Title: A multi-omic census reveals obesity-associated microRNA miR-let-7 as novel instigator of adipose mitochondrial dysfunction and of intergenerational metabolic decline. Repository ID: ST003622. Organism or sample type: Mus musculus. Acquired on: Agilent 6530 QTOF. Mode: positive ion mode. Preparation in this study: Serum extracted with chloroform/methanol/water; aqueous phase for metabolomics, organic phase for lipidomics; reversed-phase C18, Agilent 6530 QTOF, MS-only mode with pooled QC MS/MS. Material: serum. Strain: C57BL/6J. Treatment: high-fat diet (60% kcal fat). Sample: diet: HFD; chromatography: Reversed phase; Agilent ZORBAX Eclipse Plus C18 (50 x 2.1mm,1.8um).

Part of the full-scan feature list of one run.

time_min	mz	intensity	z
5.44	227.128	1.2e5	1
5.44	249.110	9.7e4	1
5.44	265.084	1.1e4	1
5.44	165.091	7.6e3	1
5.48	191.070	3.3e4	1
5.48	209.082	1.7e4	1
5.49	288.181	2.5e5	1
5.49	271.154	2.4e5	1
5.49	293.136	2.0e5	1
5.49	165.091	4.8e3	-
5.50	309.110	1.7e4	1
5.53	332.208	4.8e5	1
5.53	337.163	2.6e5	1
5.53	315.181	1.3e5	1
5.53	353.136	2.3e4	1
5.55	397.162	2.1e4	1
5.56	376.234	4.7e5	1
5.56	381.189	1.9e5	1
5.56	359.207	5.7e4	1
5.56	302.160	6.5e3	-
5.56	307.116	6.3e3	1
5.58	420.260	4.0e5	1
5.58	425.215	9.6e4	1
5.58	403.233	2.9e4	1
5.58	441.188	1.9e4	1
5.59	351.142	4.6e3	-
5.59	464.286	2.4e5	1
5.59	469.241	4.7e4	1
5.59	485.214	1.4e4	1
5.59	447.258	1.1e4	1
5.60	529.241	7.1e3	1
5.61	508.313	1.1e5	1
5.61	513.267	2.2e4	1
5.61	491.284	4.8e3	-
5.61	557.294	8.4e3	1
5.62	552.338	4.9e4	1
5.63	596.364	1.5e4	1
5.63	640.390	5.1e3	1
5.64	244.191	9.7e3	-
5.64	226.180	5.2e3	-
5.64	266.174	7.7e3	-
5.70	406.204	4.6e3	1
5.70	275.275	4.3e3	1
5.71	274.275	2.3e4	1
5.73	175.075	7.1e3	1
5.73	193.087	5.3e3	-
5.74	290.268	4.4e3	-
5.88	343.295	9.3e3	1
5.88	365.278	9.1e3	1
5.90	228.269	5.9e4	1
5.92	256.300	2.9e4	1
5.93	922.010	1.1e4	1
5.93	616.177	4.9e3	1
5.93	352.225	4.6e3	-
6.02	302.305	5.2e3	1
6.03	360.203	4.9e3	1
6.03	603.195	9.5e3	1
6.04	316.175	4.3e3	-
6.07	647.222	7.2e3	1
6.08	378.240	4.9e3	1
6.11	227.126	3.9e4	1
6.11	205.144	1.7e4	1
6.11	87.045	7.1e3	-
6.11	222.171	4.4e3	-
6.18	340.358	5.0e3	1
6.19	304.300	6.0e3	1
6.20	256.300	7.3e4	1
6.24	158.154	2.6e4	1
6.24	158.154	2.4e4	1
6.24	342.372	4.7e3	1
6.27	340.358	5.9e3	1
6.32	371.327	5.2e3	1
6.32	393.309	4.6e3	1
6.34	298.347	6.0e3	1
6.38	380.255	1.5e4	1
6.39	380.257	1.6e4	1
6.40	423.236	4.7e3	1
6.40	261.149	5.4e3	1
6.43	177.055	2.6e4	1
6.43	223.097	2.1e4	1
6.43	149.024	9.8e3	1
6.44	457.158	4.7e3	-
6.45	284.332	7.1e3	1
6.46	409.178	8.4e3	1
6.46	387.195	5.3e3	-
6.47	235.134	5.6e3	-
6.48	217.123	4.6e3	-
6.50	382.271	5.0e3	1
6.51	495.127	6.6e3	1
6.52	326.379	1.9e5	1
6.55	485.190	8.4e3	1
6.55	501.164	5.1e3	1
6.55	480.235	4.7e3	1
6.64	209.190	4.7e3	-
6.67	121.051	5.3e4	1
6.68	480.235	7.8e3	1
6.69	485.190	1.3e4	1
6.69	501.165	5.1e3	1
6.70	520.339	1.2e4	1
6.71	568.341	6.6e3	1
6.71	337.235	1.4e4	1
6.71	332.281	8.6e3	-
6.71	191.179	4.6e3	1
6.76	544.340	3.0e4	1
6.76	566.322	1.1e4	1
6.76	307.189	1.0e4	-
6.77	302.234	4.5e3	1
6.78	104.107	3.2e4	-
6.78	558.298	4.8e3	1
6.79	520.341	9.2e4	1
6.79	542.322	4.0e4	1
6.98	496.340	1.1e4	1
6.98	518.323	4.9e3	1
7.00	267.173	1.8e5	1
7.00	98.984	4.0e4	-
7.00	155.047	1.6e4	1
7.00	533.336	1.5e4	1
7.00	368.425	1.3e4	1
7.00	289.154	4.9e4	1
7.00	211.110	3.7e4	1
7.00	312.230	4.5e3	1
7.03	243.136	4.4e3	1
7.15	496.340	5.4e4	1
7.15	104.107	3.1e4	1
7.15	518.323	2.6e4	1
7.17	335.219	4.9e3	1
7.23	101.075	4.9e3	-
7.26	383.205	6.4e4	1
7.26	361.224	2.1e4	1
7.26	399.180	1.0e4	1
7.26	378.250	8.4e3	1
7.29	144.982	5.9e4	1
7.29	103.956	1.6e4	1
7.31	279.161	1.3e4	1
7.43	522.356	4.9e3	1
7.48	810.557	8.7e3	1
7.50	766.531	1.3e4	1
7.52	722.505	1.2e4	1
7.52	723.506	5.3e3	1
7.54	678.479	9.9e3	1
7.55	634.453	7.9e3	1
7.56	425.216	1.8e4	1
7.56	403.233	9.9e3	-
7.57	590.426	6.0e3	1
7.58	546.399	4.6e3	1
7.60	458.345	4.4e3	1
7.74	899.441	7.5e3	1
7.74	894.486	5.4e3	1
7.89	398.233	8.1e3	1
7.90	102.128	9.6e3	-
7.95	556.443	4.3e3	1
7.98	457.274	4.5e3	1
7.98	512.417	5.6e3	1
7.99	468.391	8.4e3	1
8.00	341.267	8.4e3	1
8.00	385.293	6.3e3	1
8.00	336.312	1.9e4	1
8.00	380.337	1.7e4	1
8.00	424.363	1.3e4	1
8.00	319.285	8.5e3	1
8.00	363.311	5.1e3	-
8.01	100.076	3.5e4	-
8.01	293.175	5.3e3	-
8.01	85.102	4.3e3	1
8.02	71.086	4.8e3	-
8.03	419.317	4.0e5	1
8.03	149.023	1.2e4	-
8.03	127.148	9.1e3	1
8.03	433.331	9.3e3	-
8.03	275.165	8.8e3	-
8.17	226.952	9.7e3	-
8.20	243.939	4.6e3	-
8.21	441.297	4.9e4	1
8.21	859.601	9.3e3	1
8.21	192.943	5.3e3	-
8.22	107.966	2.9e4	-
8.23	158.964	1.3e4	-
8.23	64.016	6.7e4	1
8.23	80.948	9.2e3	-
8.23	217.103	6.3e3	-
8.25	311.124	1.1e4	-
8.25	216.921	6.3e3	-
8.25	343.129	4.3e3	-
8.26	226.952	4.2e4	1
8.26	90.977	2.6e4	-
8.26	294.940	6.6e3	1
8.27	770.849	6.4e3	1
8.27	362.926	1.3e4	1
8.27	430.914	1.3e4	-
8.27	498.901	1.0e4	1
8.27	566.888	9.2e3	1
8.27	634.875	8.3e3	1
8.27	702.862	7.1e3	-
8.27	838.838	6.5e3	1
8.27	974.812	4.7e3	1
8.28	906.825	5.3e3	-
8.30	357.148	1.1e4	1
8.30	425.135	5.9e3	1
8.30	493.123	4.4e3	1
8.32	922.010	2.7e4	1
